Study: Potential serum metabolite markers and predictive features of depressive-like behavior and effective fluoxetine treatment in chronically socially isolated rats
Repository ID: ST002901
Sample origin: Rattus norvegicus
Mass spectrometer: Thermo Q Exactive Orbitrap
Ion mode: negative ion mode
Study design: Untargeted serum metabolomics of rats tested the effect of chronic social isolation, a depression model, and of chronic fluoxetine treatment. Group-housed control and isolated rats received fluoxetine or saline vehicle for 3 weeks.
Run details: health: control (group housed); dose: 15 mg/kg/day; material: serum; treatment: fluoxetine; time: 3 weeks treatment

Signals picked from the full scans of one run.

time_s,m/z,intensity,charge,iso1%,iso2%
911,102.9898,3.1e4,-,-,-
911,77.0156,1.0e4,-,-,-
911,150.9480,8.9e3,-,-,-
914,217.1197,7.8e4,-,-,-
914,157.0002,6.0e4,-,-,-
914,89.0468,4.5e4,-,-,-
914,315.1672,3.4e4,-,-,-
914,98.9078,1.2e4,-,-,-
917,221.0606,7.2e4,-,-,-
917,89.0340,4.5e4,-,-,-
917,203.9372,2.5e4,-,-,-
917,223.1093,2.1e4,-,-,-
917,92.9286,2.1e4,-,-,-
917,286.1043,1.7e4,-,-,-
917,115.0221,1.2e4,-,-,-
917,171.9873,1.1e4,-,-,-
917,170.9452,8.2e3,-,-,-
920,239.0168,1.5e5,-,-,-
920,283.1046,6.0e4,-,-,-
920,89.0479,5.8e4,-,-,-
920,243.0236,5.6e4,-,-,-
920,269.0125,4.7e4,-,-,-
920,249.0267,4.2e4,-,-,-
920,194.1396,3.9e4,-,-,-
920,254.1124,3.4e4,-,-,-
920,246.0276,2.7e4,-,-,-
920,214.1316,2.3e4,-,-,-
920,124.0208,1.9e4,-,-,-
920,94.9258,1.8e4,-,-,-
920,315.0055,1.6e4,-,-,-
920,260.9984,1.3e4,-,-,-
920,346.9559,1.1e4,-,-,-
920,199.0231,8.3e3,-,-,-
920,221.1551,7.8e3,-,-,-
924,91.0293,2.3e5,-,-,-
924,119.9483,6.1e4,-,-,-
924,89.0027,6.1e4,-,-,-
924,94.9815,9.9e3,-,-,-
924,134.0372,9.8e3,-,-,-
927,101.0254,2.6e5,-,-,-
927,71.0139,1.0e5,1,6,-
927,187.1208,6.6e4,-,-,-
927,131.0838,2.1e4,-,-,-
927,301.1518,1.5e4,-,-,-
927,166.0630,1.4e4,-,-,-
927,122.0737,1.3e4,-,-,-
927,258.1822,1.3e4,-,-,-
927,147.9402,9.2e3,-,-,-
927,359.0448,9.1e3,-,-,-
930,257.1258,4.1e4,-,-,-
930,144.9605,3.7e4,-,-,-
930,288.1565,1.3e4,-,-,-
930,204.0058,9.1e3,-,-,-
934,75.0089,3.5e5,-,-,-
934,96.9610,1.2e5,-,-,-
934,89.0157,4.7e4,-,-,-
934,180.9183,2.8e4,-,-,-
934,286.1884,2.5e4,-,-,-
934,121.9453,2.3e4,-,-,-
934,77.0155,1.1e4,-,-,-
934,256.9367,1.0e4,-,-,-
937,116.9085,1.8e5,-,-,-
937,120.9025,5.9e4,-,-,-
937,188.9499,5.3e4,-,-,-
937,126.9063,1.3e4,-,-,-
937,136.9110,1.0e4,-,-,-
937,95.0257,1.0e4,-,-,-
937,78.9191,8.9e3,-,-,-
937,178.8159,7.9e3,-,-,-
940,132.8691,4.6e5,-,-,-
940,146.9398,3.0e5,-,-,-
940,118.9054,1.9e5,-,-,-
940,244.1302,6.7e4,-,-,-
940,302.1468,6.7e4,-,-,-
940,157.8731,6.5e4,-,-,-
940,211.9140,2.2e4,-,-,-
940,180.8795,1.1e4,-,-,-
940,234.9548,1.1e4,-,-,-
940,200.1411,1.0e4,-,-,-
940,334.8799,9.4e3,-,-,-
940,122.8997,8.1e3,-,-,-
943,101.0255,2.6e5,-,-,-
943,138.0320,2.6e4,-,-,-
943,178.8812,2.3e4,-,-,-
943,284.1615,1.6e4,-,-,-
943,112.0166,1.4e4,-,-,-
943,232.9756,1.0e4,-,-,-
947,172.1101,3.5e5,1,6,-
947,186.1255,1.6e5,-,-,-
947,71.0139,9.6e4,-,-,-
947,145.0993,8.0e4,-,-,-
947,178.9212,8.0e4,-,-,-
947,170.8717,4.3e4,-,-,-
947,214.8976,4.1e4,-,-,-
947,216.8944,2.6e4,-,-,-
947,270.1459,8.9e3,-,-,-
950,189.8588,3.6e5,-,-,-
950,91.0292,2.2e5,-,-,-
950,161.0465,2.2e5,-,-,-
950,159.8796,1.6e5,-,-,-
